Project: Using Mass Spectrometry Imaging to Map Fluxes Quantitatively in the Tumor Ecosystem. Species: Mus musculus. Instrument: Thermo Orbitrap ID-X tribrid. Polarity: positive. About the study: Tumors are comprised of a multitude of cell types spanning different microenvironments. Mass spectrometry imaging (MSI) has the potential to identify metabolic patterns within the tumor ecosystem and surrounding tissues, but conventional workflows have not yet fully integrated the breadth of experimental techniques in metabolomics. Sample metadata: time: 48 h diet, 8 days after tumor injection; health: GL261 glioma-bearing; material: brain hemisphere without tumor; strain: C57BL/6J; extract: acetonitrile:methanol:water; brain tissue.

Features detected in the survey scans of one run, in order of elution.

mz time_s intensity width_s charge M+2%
123.100 306 7.4e3 8 - -
291.022 306 5.3e3 10 - -
116.063 306 5.0e3 8 - -
87.044 306 4.4e3 25 - -
378.905 306 2.9e3 19 - -
164.007 306 2.4e3 21 - -
98.984 308 3.5e4 11 - -
269.040 308 3.2e4 11 - -
146.080 308 1.8e4 13 - -
95.060 308 1.1e4 33 - -
224.055 308 7.5e3 13 - -
95.013 308 5.6e3 8 - -
152.070 308 5.4e3 15 - -
98.983 308 5.1e3 19 - -
193.082 308 4.6e3 10 - -
347.017 308 4.1e3 8 - -
204.088 308 3.2e3 15 - -
114.055 308 3.1e3 31 - -
242.066 310 2.2e4 11 1 -
173.021 310 1.6e4 11 - -
114.091 310 1.6e4 10 - -
264.048 310 1.4e4 13 - -
190.143 310 1.4e4 11 - -
121.086 310 1.2e4 35 - -
146.092 310 1.0e4 11 - -
153.040 310 1.0e4 10 - -
284.093 310 1.0e4 10 - -
172.116 310 9.1e3 34 - -
93.045 310 8.2e3 13 - -
325.035 310 4.1e3 10 - -
480.127 310 3.4e3 8 - -
330.073 310 2.7e3 13 - -
190.067 310 2.7e3 25 - -
275.160 310 2.6e3 8 - -
141.066 310 2.4e3 27 - -
270.119 310 2.3e3 17 - -
100.076 312 2.1e4 10 - -
153.060 312 2.0e4 6 - -
145.986 312 1.3e4 23 - -
201.016 312 1.2e4 8 - -
